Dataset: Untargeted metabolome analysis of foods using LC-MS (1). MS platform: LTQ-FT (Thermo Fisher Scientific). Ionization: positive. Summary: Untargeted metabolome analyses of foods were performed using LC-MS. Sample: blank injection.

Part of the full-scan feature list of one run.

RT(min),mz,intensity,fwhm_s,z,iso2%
86.67,789.100,4.0e3,28,-,-
86.70,343.266,4.9e3,30,1,-
86.73,422.293,3.9e3,61,-,-
86.76,552.387,4.0e3,28,-,-
86.76,424.915,3.5e3,47,-,-
86.76,281.247,3.2e3,23,-,-
86.84,690.462,5.6e3,14,-,-
86.84,458.278,5.1e3,75,-,-
86.84,311.221,3.5e3,9,-,-
86.87,613.749,5.3e3,19,-,-
86.87,552.373,3.6e3,16,-,-
86.87,424.908,3.2e3,32,-,-
86.87,394.558,3.0e3,12,-,-
86.87,431.243,2.7e3,63,-,-
86.93,613.729,2.7e3,18,-,-
86.96,472.257,3.0e3,44,-,-
86.99,613.740,5.7e3,12,-,-
86.99,690.454,5.7e3,9,-,-
86.99,552.367,3.6e3,16,-,-
86.99,1380.863,3.4e3,12,-,-
86.99,394.550,3.2e3,18,-,-
86.99,249.206,2.9e3,92,-,-
86.99,424.900,2.9e3,9,-,-
87.02,373.240,4.9e3,90,-,-
87.05,311.221,3.7e3,20,-,-
87.05,281.247,2.8e3,11,-,-
87.08,283.263,3.8e3,30,-,-
87.17,394.298,5.7e3,34,-,-
87.17,458.278,5.2e3,30,-,-
87.17,613.781,4.5e3,11,-,-
87.20,342.254,2.9e3,50,-,-
87.20,253.086,2.8e3,30,-,-
87.23,343.266,5.5e3,30,1,-
87.23,613.753,4.9e3,21,-,-
87.23,552.384,3.2e3,18,-,-
87.23,1380.906,2.8e3,18,-,-
87.23,281.247,2.6e3,18,-,-
87.35,552.409,3.0e3,25,-,-
87.41,311.222,3.6e3,18,-,-
87.44,472.257,3.3e3,18,-,-
87.47,332.279,6.4e3,25,-,-
87.47,613.771,5.9e3,25,-,-
87.47,690.491,5.8e3,30,-,-
87.47,789.128,4.6e3,21,-,-
87.47,424.923,3.5e3,18,-,-
87.47,394.572,3.3e3,25,-,-
87.50,345.282,3.5e3,44,-,-
87.50,424.929,3.1e3,34,-,-
87.53,552.401,4.5e3,25,-,-
87.53,394.577,3.5e3,34,-,-
87.53,460.338,2.7e3,34,-,-
87.56,373.240,4.6e3,65,1,-
87.56,552.391,4.6e3,18,-,-
87.56,394.565,4.0e3,14,-,-
87.59,613.787,4.9e3,12,-,-
87.59,283.263,3.9e3,28,-,-
87.59,789.149,3.7e3,19,-,-
87.59,394.584,2.7e3,7,-,-
87.59,314.269,2.7e3,25,-,-
87.61,279.232,2.8e3,53,-,-
87.64,789.118,4.4e3,23,-,-
87.67,311.221,4.5e3,26,-,-
87.67,424.917,3.6e3,37,-,-
87.67,422.293,3.3e3,42,-,-
87.70,364.269,3.3e3,24,-,-
87.73,690.469,5.7e3,17,-,-
87.73,552.379,3.4e3,14,-,-
87.73,298.246,2.6e3,17,-,-
87.76,789.102,4.0e3,17,-,-
87.76,345.282,3.7e3,37,-,-
87.76,281.247,3.3e3,49,-,-
87.76,342.254,3.2e3,46,-,-
87.79,314.269,3.5e3,23,-,-
87.82,472.257,2.7e3,19,-,-
87.88,394.298,5.2e3,98,-,-
87.88,613.755,5.1e3,17,-,-
87.88,376.287,4.4e3,44,1,41
87.91,1380.915,3.3e3,25,-,-
87.91,328.274,2.7e3,42,-,-
87.97,343.266,5.6e3,31,-,-
87.97,789.121,3.7e3,16,-,-
88.02,283.263,3.9e3,17,-,-
88.02,552.414,3.1e3,14,-,-
88.05,458.278,5.7e3,121,-,-
88.05,298.246,2.9e3,58,-,-
88.08,690.500,6.1e3,35,-,-
88.08,552.401,3.7e3,36,-,-
88.14,364.269,3.7e3,84,-,-
88.17,613.784,6.1e3,18,-,-
88.17,789.140,4.7e3,16,-,-
88.17,552.408,4.6e3,16,-,-
88.17,394.580,3.7e3,16,-,-
88.17,424.931,3.5e3,9,-,-
88.17,1380.947,2.9e3,9,-,-
88.17,502.189,2.7e3,7,-,-
88.23,345.282,3.9e3,14,-,-
88.23,311.221,3.2e3,13,-,-
88.26,613.776,5.5e3,36,-,-
88.26,454.283,3.0e3,117,-,-
88.32,454.247,2.8e3,62,-,-
88.35,552.385,3.0e3,16,-,-
88.35,346.295,2.8e3,18,-,-
88.38,346.259,4.9e3,163,-,-
88.38,613.758,4.7e3,11,-,-
88.38,267.172,4.4e3,12,-,-
88.38,789.110,3.3e3,16,-,-
88.38,981.598,3.2e3,37,-,-
88.44,535.838,3.1e3,16,-,-
88.47,980.595,4.4e3,39,-,-
88.47,311.222,3.5e3,16,-,-
88.50,283.263,4.4e3,20,-,-
88.50,613.795,3.5e3,7,-,-
88.50,920.666,2.6e3,31,-,-
88.53,613.784,5.8e3,7,-,-
88.53,249.206,2.9e3,13,-,-
88.55,690.489,6.1e3,38,-,-
88.55,613.769,5.4e3,13,-,-
88.55,394.571,3.5e3,11,-,-
88.59,552.394,3.8e3,13,-,-
88.59,424.921,3.0e3,18,-,-
88.65,613.801,5.2e3,24,-,-
88.68,279.232,3.0e3,22,-,-
88.71,789.161,4.1e3,19,-,-
88.74,690.511,5.7e3,33,-,-
88.74,552.414,3.5e3,20,-,-
88.77,314.269,2.9e3,9,-,-
88.77,249.206,2.8e3,13,-,-
88.81,342.254,3.1e3,19,-,-
88.84,690.485,5.5e3,15,-,-
88.84,613.768,5.4e3,17,-,-
88.90,427.291,2.9e3,122,-,-
88.93,690.469,3.3e3,11,-,-
88.93,613.759,3.2e3,7,-,-
88.93,806.495,2.6e3,26,-,-
88.96,343.266,6.0e3,73,-,-
88.96,279.232,2.6e3,21,-,-
88.99,552.405,4.0e3,30,-,-
88.99,424.930,3.8e3,26,-,-
88.99,394.578,3.5e3,37,-,-
89.02,376.288,4.8e3,61,-,-
89.02,311.222,3.1e3,34,-,-
89.05,373.240,4.5e3,47,-,-
89.08,875.515,2.6e3,38,1,-
89.12,690.532,6.1e3,17,-,-
89.12,394.597,2.9e3,13,-,-
89.15,424.949,3.0e3,15,-,-
89.18,690.519,5.6e3,13,-,-
89.18,789.161,4.1e3,13,-,-
89.18,357.245,3.1e3,32,-,-
89.18,342.254,2.9e3,17,-,-
89.21,613.797,6.0e3,15,-,-
89.21,283.263,4.5e3,33,-,-
89.21,552.419,4.0e3,15,-,-
89.21,424.941,3.7e3,20,-,-
89.21,394.588,3.4e3,15,-,-
89.24,281.247,3.5e3,52,-,-
89.27,613.776,6.2e3,30,-,-
89.27,690.500,6.1e3,16,-,-
89.27,789.133,4.4e3,25,-,-
89.27,552.401,3.9e3,23,-,-
89.27,394.575,3.6e3,11,-,-
89.27,424.927,3.5e3,21,-,-
89.27,1380.941,3.1e3,11,-,-
89.27,460.335,2.8e3,40,-,-
89.33,690.479,3.6e3,9,-,-
89.33,613.762,3.5e3,7,-,-
89.33,345.282,3.3e3,73,1,-
89.36,831.489,4.9e3,42,1,26
89.36,328.274,3.2e3,16,-,-
89.39,613.787,6.4e3,16,-,-
89.39,424.935,3.1e3,35,-,-
89.39,394.582,3.0e3,16,-,-
89.42,454.247,3.1e3,42,-,-
89.42,342.254,3.1e3,16,-,-
89.45,281.247,3.0e3,9,-,-
89.48,424.944,3.3e3,14,-,-
89.48,460.353,2.6e3,19,-,-
89.51,460.347,2.7e3,26,-,-
89.54,690.513,5.9e3,19,-,-
89.54,552.413,3.9e3,19,-,-
89.54,311.222,3.2e3,9,-,-
89.54,535.838,2.8e3,7,-,-
89.56,343.266,6.0e3,37,-,-
89.56,613.807,3.8e3,14,-,-
89.59,422.295,2.8e3,11,-,-
89.62,690.501,6.3e3,39,-,-
89.62,311.222,2.6e3,12,-,-
89.65,789.142,4.0e3,48,-,-
89.65,281.247,3.3e3,12,-,-
89.65,454.283,3.2e3,73,-,-
89.71,283.263,4.4e3,12,-,-
89.71,472.257,3.4e3,78,-,-
89.74,424.929,3.4e3,35,-,-
89.74,298.246,3.2e3,12,-,-
89.74,445.223,2.8e3,220,-,-
89.77,427.291,2.9e3,119,-,-
89.83,789.129,4.4e3,11,-,-
89.83,373.240,4.3e3,65,-,-
89.83,279.232,3.2e3,26,-,-
89.83,535.838,3.0e3,7,-,-
